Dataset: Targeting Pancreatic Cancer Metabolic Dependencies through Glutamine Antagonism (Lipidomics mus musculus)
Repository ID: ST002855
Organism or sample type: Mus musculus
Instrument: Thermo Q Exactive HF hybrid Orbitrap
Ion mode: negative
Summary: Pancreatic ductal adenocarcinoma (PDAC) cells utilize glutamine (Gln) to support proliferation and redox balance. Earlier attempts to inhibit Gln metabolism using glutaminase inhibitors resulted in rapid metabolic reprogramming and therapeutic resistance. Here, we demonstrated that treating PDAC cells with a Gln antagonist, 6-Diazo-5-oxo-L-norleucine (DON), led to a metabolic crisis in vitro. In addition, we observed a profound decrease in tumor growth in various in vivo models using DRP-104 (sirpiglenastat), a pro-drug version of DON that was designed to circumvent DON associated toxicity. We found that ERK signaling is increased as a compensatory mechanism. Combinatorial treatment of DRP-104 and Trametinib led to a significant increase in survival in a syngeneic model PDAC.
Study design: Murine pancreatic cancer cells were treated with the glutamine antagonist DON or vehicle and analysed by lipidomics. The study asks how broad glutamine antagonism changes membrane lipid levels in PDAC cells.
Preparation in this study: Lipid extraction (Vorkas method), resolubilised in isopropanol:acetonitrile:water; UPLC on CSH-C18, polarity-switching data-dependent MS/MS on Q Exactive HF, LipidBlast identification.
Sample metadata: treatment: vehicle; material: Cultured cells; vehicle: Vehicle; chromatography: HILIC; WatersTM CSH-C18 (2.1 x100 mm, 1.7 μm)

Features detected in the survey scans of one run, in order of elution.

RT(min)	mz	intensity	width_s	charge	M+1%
13.46	683.5031	1.5e4	7	-	-
13.46	536.5047	1.2e4	15	-	-
13.46	980.5824	1.1e4	8	-	-
13.48	926.5723	6.6e4	10	1	47
13.48	940.5878	6.1e4	10	1	42
13.48	834.5407	5.9e4	11	1	37
13.48	861.5593	5.3e4	10	1	51
13.48	912.5956	4.6e4	8	-	-
13.48	746.5794	4.1e4	6	-	-
13.48	876.6133	4.0e4	9	1	36
13.48	1008.5755	2.4e4	11	-	-
13.48	912.5569	2.3e4	10	-	-
13.48	822.5273	2.3e4	8	1	46
13.48	522.4887	2.3e4	5	-	-
13.48	806.5478	2.3e4	8	-	-
13.48	814.5270	2.3e4	11	1	41
13.48	837.5138	1.6e4	19	1	63
13.48	994.5601	1.5e4	10	-	-
13.48	916.5438	1.4e4	18	1	66
13.48	537.3647	1.2e4	14	-	-
13.48	902.5281	1.1e4	10	1	57
13.48	874.5585	1.0e4	13	-	-
13.48	847.5448	9.0e3	19	-	-
13.48	507.1464	8.8e3	20	-	-
13.48	1022.5916	8.7e3	10	-	-
13.48	750.5211	8.5e3	7	-	-
13.48	920.5544	6.8e3	5	-	-
13.51	873.5229	6.5e4	8	1	61
13.51	722.5136	6.2e4	6	-	-
13.51	886.5131	5.6e4	8	-	-
13.51	410.1437	4.8e4	66	-	-
13.51	868.4857	4.8e4	8	1	36
13.51	895.5048	4.6e4	8	1	53
13.51	974.5334	3.9e4	6	-	-
13.51	960.5171	3.2e4	6	-	-
13.51	776.1936	2.7e4	9	-	-
13.51	972.8007	2.7e4	7	1	34
13.51	934.5706	2.6e4	9	1	57
13.51	776.9636	1.7e4	10	-	-
13.51	1000.8322	1.7e4	9	1	69
13.51	709.5175	1.5e4	11	-	-
13.51	698.9112	1.5e4	32	-	-
13.51	820.5245	1.5e4	13	-	-
13.51	593.1608	8.7e3	43	-	-
13.51	1108.8536	7.8e3	6	-	-
13.51	370.1693	7.0e3	24	-	-
13.51	381.1131	6.6e3	24	-	-
13.51	351.1811	6.4e3	12	-	-
13.54	724.5299	6.2e4	8	1	34
13.54	899.6025	4.8e4	6	1	79
13.54	878.5147	2.8e4	8	-	-
13.54	929.5476	1.1e4	25	-	-
13.54	786.5024	8.3e3	21	-	-
13.54	465.2029	7.4e3	24	-	-
13.54	466.3277	7.3e3	11	-	-
13.56	884.5579	2.4e4	6	-	-
13.56	820.6083	2.1e4	9	-	-
13.56	976.5887	1.9e4	6	-	-
13.56	521.2753	1.2e4	21	-	-
13.56	686.5130	1.1e4	9	-	-
13.56	642.4495	8.9e3	8	-	-
13.56	383.1746	7.9e3	11	-	-
13.59	714.5082	6.4e4	9	-	-
13.59	406.1417	5.8e4	353	-	-
13.59	728.5606	2.8e4	7	-	-
13.59	966.6034	2.3e4	4	1	71
13.59	911.5769	2.0e4	13	-	-
13.59	786.5658	1.9e4	18	-	-
13.59	882.5833	1.1e4	6	-	-
13.59	479.2649	8.8e3	25	-	-
13.61	633.4867	3.7e4	10	1	51
13.61	411.1416	3.4e4	124	-	-
13.61	859.5232	3.3e4	5	-	-
13.61	832.5039	2.3e4	6	-	-
13.61	687.4976	1.6e4	14	-	-
13.61	798.5655	9.3e3	10	-	-
13.61	862.5961	7.5e3	17	-	-
13.63	971.5845	4.9e4	18	-	-
13.63	473.3998	3.0e4	8	-	-
13.63	937.5922	2.6e4	5	-	-
13.63	801.5657	2.4e4	10	-	-
13.63	1002.6038	2.3e4	6	-	-
13.63	843.5370	2.3e4	6	-	-
13.63	1016.6193	2.1e4	8	-	-
13.63	842.5325	2.0e4	5	-	-
13.63	910.5755	1.9e4	11	-	-
13.63	938.5512	1.7e4	6	-	-
13.63	947.5400	1.0e4	13	-	-
13.63	373.2777	8.5e3	15	-	-
13.65	864.6128	5.5e4	7	1	48
13.65	757.4754	2.6e4	7	-	-
13.65	836.5060	2.2e4	7	-	-
13.65	498.3078	1.5e4	21	-	-
13.65	864.6344	8.7e3	8	-	-
13.65	395.1510	6.4e3	12	-	-
13.67	369.2404	3.7e4	51	1	18
13.67	633.3432	2.9e4	33	-	-
13.67	736.5292	2.7e4	6	-	-
13.67	650.3681	1.0e4	28	-	-
13.67	688.5820	1.0e4	20	-	-
13.67	887.6046	7.2e3	11	-	-
13.67	523.3309	6.9e3	8	-	-
13.70	899.6029	6.0e4	6	-	-
13.70	901.5817	4.6e4	8	-	-
13.70	413.1436	4.6e4	111	1	28
13.70	702.5971	3.0e4	46	-	-
13.70	741.5062	2.3e4	8	-	-
13.70	889.4961	1.9e4	7	-	-
13.70	708.5280	1.9e4	17	-	-
13.70	534.2842	1.0e4	27	-	-
13.70	409.2908	1.0e4	11	-	-
13.70	868.5658	9.9e3	7	-	-
13.70	700.4135	8.6e3	11	-	-
13.72	918.6240	4.8e4	6	-	-
13.72	924.5962	2.8e4	7	1	50
13.72	972.5889	2.7e4	11	-	-
13.72	955.5916	2.0e4	10	-	-
13.72	823.6172	1.4e4	23	-	-
13.72	906.5170	1.3e4	7	-	-
13.72	960.5893	1.2e4	14	-	-
13.72	649.3736	9.2e3	21	-	-
13.72	450.2447	7.6e3	8	-	-
13.72	583.3528	7.1e3	12	-	-
13.75	833.5068	5.8e4	8	1	40
13.75	805.6056	4.5e4	7	-	-
13.75	806.4881	4.3e4	5	-	-
13.75	780.5171	3.7e4	5	-	-
13.75	912.5353	3.2e4	5	1	67
13.75	816.5171	3.0e4	7	-	-
13.75	952.5881	2.5e4	9	1	54
13.75	898.5199	2.1e4	5	-	-
13.75	561.3033	1.8e4	37	-	-
13.75	837.5434	1.8e4	20	-	-
13.75	586.3271	1.5e4	23	-	-
13.75	998.8165	1.5e4	12	-	-
13.75	469.2657	1.5e4	100	-	-
13.75	466.3021	1.4e4	25	-	-
13.75	729.5639	1.2e4	14	-	-
13.75	606.3242	9.5e3	29	-	-
13.75	481.2094	7.9e3	10	-	-
13.77	800.5817	4.6e4	7	-	-
13.77	483.3272	2.4e4	43	1	37
13.77	896.6298	2.4e4	6	-	-
13.77	501.2422	1.9e4	21	-	-
13.77	439.2835	1.9e4	84	-	-
13.77	482.3333	1.8e4	36	-	-
13.77	495.2251	1.6e4	39	-	-
13.77	747.4303	1.3e4	18	-	-
13.77	634.3460	9.3e3	12	-	-
13.77	401.1430	8.2e3	24	-	-
13.79	780.5680	5.8e4	10	1	25
13.79	871.6163	5.7e4	9	-	-
13.79	942.5659	3.2e4	4	-	-
13.79	648.3713	2.3e4	83	-	-
13.79	487.2264	1.6e4	7	-	-
13.79	515.2576	9.8e3	10	-	-
13.79	579.4116	8.1e3	14	-	-
13.79	796.5938	8.1e3	9	-	-
13.79	422.2137	8.0e3	14	-	-
13.82	759.4908	4.9e4	11	-	-
13.82	732.4721	4.0e4	6	-	-
13.82	393.2950	3.5e4	45	-	-
13.82	742.5004	3.2e4	5	-	-
13.82	896.6010	2.6e4	16	-	-
13.82	824.5046	2.3e4	5	-	-
13.82	879.5914	2.1e4	10	-	-
13.82	831.6211	1.8e4	15	-	-
13.82	379.2692	1.6e4	90	-	-
13.82	657.5859	1.1e4	31	-	-
13.82	539.3367	8.7e3	11	-	-
13.84	783.4911	4.3e4	5	-	-
13.84	417.3221	3.8e4	38	-	-
13.84	484.2132	2.7e4	35	-	-
13.84	370.1693	1.3e4	73	-	-
13.84	567.3907	1.2e4	33	-	-
13.84	391.4270	1.1e4	81	-	-
13.84	353.0026	1.1e4	17	-	-
13.88	1042.8423	7.1e4	8	-	-
13.88	840.6125	6.5e4	8	-	-
13.88	701.5947	6.0e4	51	-	-
13.88	835.5214	5.0e4	11	1	39
13.88	838.5974	4.5e4	7	-	-
13.88	856.5422	4.5e4	10	-	-
13.88	512.2443	3.0e4	15	-	-
13.88	641.4457	2.9e4	14	-	-
13.88	435.3145	2.8e4	16	-	-
13.88	421.2991	2.6e4	17	-	-
13.88	954.5676	2.6e4	8	-	-
13.88	687.5788	2.2e4	60	-	-
13.88	916.5700	2.1e4	9	-	-
13.88	985.5731	2.1e4	15	-	-
13.88	373.3141	2.0e4	31	-	-
13.88	834.5876	2.0e4	8	-	-
13.88	459.3268	1.9e4	32	-	-
13.88	554.3703	1.9e4	16	-	-
13.88	351.1810	1.8e4	14	-	-
13.88	582.4018	1.8e4	20	-	-
13.88	453.3041	1.7e4	18	-	-
13.88	405.3034	1.7e4	66	-	-
13.88	629.5551	1.5e4	18	-	-
